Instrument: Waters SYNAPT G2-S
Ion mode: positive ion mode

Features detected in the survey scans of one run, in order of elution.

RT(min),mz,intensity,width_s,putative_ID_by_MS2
0.42,98.976,8.2e2,5,
1.00,428.034,7.7e2,1,
1.02,428.036,1.6e3,6,
1.05,98.976,1.3e3,25,
1.13,280.096,8.6e2,4,
1.16,139.050,7.6e2,3,
1.59,121.040,5.8e2,2,
1.59,150.113,6.0e2,1,
1.83,194.118,6.7e2,2,
2.35,280.095,7.4e2,3,
2.52,194.118,6.1e2,1,
2.62,280.096,6.8e2,3,
2.65,124.024,6.4e2,1,
2.92,256.964,6.2e2,2,
3.05,124.025,7.3e2,1,
3.11,280.097,6.5e2,2,
3.13,124.025,6.3e2,5,
3.16,280.097,8.8e2,1,
3.34,256.964,7.2e2,5,
3.54,280.097,8.7e2,10,
3.60,280.098,6.9e2,5,
3.75,124.025,7.2e2,9,
3.78,280.097,6.7e2,12,
3.91,124.025,6.9e2,13,
4.10,256.965,7.0e2,1,
4.19,767.112,1.2e3,7,
4.20,280.097,7.9e2,9,
4.25,767.117,8.8e2,3,
4.35,256.965,7.4e2,2,
4.43,256.964,6.1e2,6,
4.50,124.024,5.9e2,4,
4.57,280.097,6.2e2,2,
4.65,124.024,7.7e2,5,
4.71,124.025,6.0e2,3,
4.89,450.524,8.7e2,13,
4.92,865.099,1.2e3,14,
4.93,434.558,1.4e3,14,
4.96,431.551,9.2e3,16,
4.96,159.059,5.9e3,10,
4.96,341.093,4.7e3,14,
4.96,862.097,2.9e3,15,C24H40KN7O17P3S+
4.96,404.073,1.0e3,9,
4.96,529.984,1.0e3,10,
4.96,835.127,9.1e2,9,
4.96,243.116,7.8e2,7,
4.99,824.148,2.2e5,9,Propionyl-CoA; C24H40N7O17P3S [M+H]+
4.99,412.578,1.3e5,10,
4.99,428.037,6.8e4,9,
4.99,384.564,4.8e4,9,
4.99,317.153,3.1e4,7,
4.99,215.085,2.4e4,9,
4.99,508.003,2.3e4,10,
4.99,136.062,1.0e4,10,
4.99,768.122,7.8e3,10,C21H37N7O16P3S+
4.99,410.026,6.6e3,13,
4.99,341.092,5.1e3,13,
4.99,419.101,5.0e3,13,
4.99,261.127,4.9e3,10,
4.99,592.060,4.7e3,10,
4.99,397.119,4.6e3,10,
4.99,843.118,4.4e3,9,
4.99,415.129,3.0e3,7,
4.99,375.559,2.8e3,14,
4.99,854.111,1.9e3,14,
4.99,134.064,1.3e3,10,
4.99,689.092,1.1e3,7,
4.99,330.060,1.0e3,7,
4.99,453.078,9.1e2,13,
4.99,359.102,7.9e2,9,
5.02,846.130,2.2e4,14,C24H40N7NaO17P3S+
5.02,423.566,3.1e3,14,
5.02,437.112,1.9e3,11,
5.02,835.136,8.6e2,9,
5.04,435.057,7.1e2,10,
5.08,828.116,7.6e2,6,
5.08,868.111,1.6e3,9,
5.08,884.071,5.9e2,10,
5.09,403.572,2.7e3,14,
5.10,806.137,2.6e3,6,C24H39N7O16P3S+
5.10,807.138,1.0e3,5,
5.15,453.532,6.0e2,5,
5.16,442.541,1.5e3,21,
5.20,806.135,8.2e2,2,C24H39N7O16P3S+
5.23,846.136,5.8e2,1,
5.24,385.067,9.9e2,1,
5.24,433.583,6.3e2,4,
5.25,280.096,8.0e2,4,
5.26,825.142,1.0e3,2,
5.27,82.998,6.1e2,1,
5.30,98.976,3.7e3,270,
5.30,124.025,8.3e2,10,
5.30,385.067,7.5e2,7,
5.39,825.158,6.9e2,4,
5.39,280.097,7.9e2,9,
5.41,410.026,5.8e2,4,
5.45,418.578,6.1e2,3,
5.46,385.066,7.8e2,1,
5.46,768.120,6.6e2,4,
5.47,824.152,1.7e3,2,
5.49,384.567,8.9e2,2,
5.49,431.549,7.2e2,2,
5.49,256.965,6.1e2,3,
5.53,124.025,7.3e2,5,
5.62,384.562,6.8e2,2,
5.67,384.564,9.4e2,5,
5.67,462.571,8.2e2,6,
5.70,441.591,3.3e3,5,
5.70,484.062,7.1e3,6,
5.70,881.176,4.6e3,6,
5.70,451.579,1.6e3,6,
5.70,902.155,1.4e3,5,
5.70,419.100,1.2e3,9,
5.70,460.065,1.1e3,8,
5.70,466.053,8.0e2,8,
5.70,415.128,5.9e2,4,
5.71,564.029,3.0e3,6,
5.71,745.118,1.0e3,6,
5.71,466.049,7.7e2,5,
5.71,412.577,6.3e3,8,
5.71,136.062,5.6e3,8,
5.71,317.153,3.9e3,8,
5.71,882.172,1.3e3,5,
5.71,397.119,1.1e3,8,
5.71,457.054,6.6e2,2,
5.72,440.590,2.0e4,8,
5.72,880.173,1.4e4,6,
5.72,215.085,3.7e3,8,
5.72,470.554,1.1e3,6,
5.72,442.092,9.1e2,4,
5.72,485.065,1.2e3,8,
5.73,459.563,2.7e3,8,
5.73,261.127,7.0e2,11,
5.73,565.032,6.5e2,6,
5.73,341.093,6.3e2,10,
5.74,902.152,8.2e2,4,
5.74,413.578,7.8e2,1,
5.80,744.181,2.3e3,6,
5.80,372.594,1.5e3,5,
5.80,348.070,1.1e3,5,
5.81,344.582,1.2e3,5,
5.82,441.588,9.0e2,2,
5.88,256.964,6.6e2,10,
5.89,124.024,7.0e2,6,
5.95,280.097,8.0e2,8,
6.02,372.594,5.9e2,2,
6.03,437.111,8.7e2,5,
6.04,317.153,2.3e3,5,
6.04,415.130,3.7e3,5,
6.13,440.595,6.8e2,2,
6.18,271.201,6.4e2,4,
6.30,280.097,8.2e2,2,
6.38,124.025,7.0e2,4,
6.48,610.634,1.0e3,4,
6.53,140.002,6.1e2,2,
6.55,384.565,6.0e2,1,
6.59,275.048,9.0e2,7,
6.61,124.025,6.5e2,4,
6.67,124.025,5.9e2,3,
6.71,194.117,7.0e2,8,
6.75,397.120,1.1e3,4,
6.91,476.304,7.0e2,2,
6.92,476.306,8.7e2,4,
7.00,194.118,8.6e2,1,
7.10,256.965,6.0e2,1,
7.12,520.333,8.5e2,5,
7.20,564.358,7.6e2,3,
7.37,280.097,9.7e2,6,
7.46,357.145,1.5e3,3,
7.62,280.099,6.1e2,2,
7.76,266.172,7.6e2,5,
7.85,183.194,1.2e3,8,
7.86,182.191,8.3e3,8,
7.90,210.185,9.5e2,6,
8.05,309.215,8.3e2,7,
8.06,184.170,1.5e3,5,
8.14,124.025,5.9e2,10,
8.18,428.036,5.9e2,3,
8.24,625.320,1.1e3,3,
8.29,367.208,8.9e2,5,
8.36,210.185,8.4e2,7,
8.40,124.025,6.2e2,4,
8.58,399.217,6.0e2,13,
8.59,236.168,7.0e2,4,
8.78,140.003,7.4e2,4,
8.85,922.255,6.6e2,5,
8.88,428.036,5.8e2,9,
8.89,461.632,6.7e2,5,
8.89,768.123,6.9e2,4,
8.96,385.237,6.0e2,12,
9.00,337.246,1.3e3,4,
9.01,212.201,1.8e3,4,
9.09,395.240,1.0e3,5,
9.11,890.874,5.9e2,2,
9.19,966.379,7.7e2,2,
9.23,383.223,6.0e2,5,
9.32,385.238,7.9e2,38,
9.38,384.563,6.2e2,2,
9.43,337.246,6.6e2,9,
9.46,891.842,1.2e3,2,
9.53,768.121,1.1e3,4,
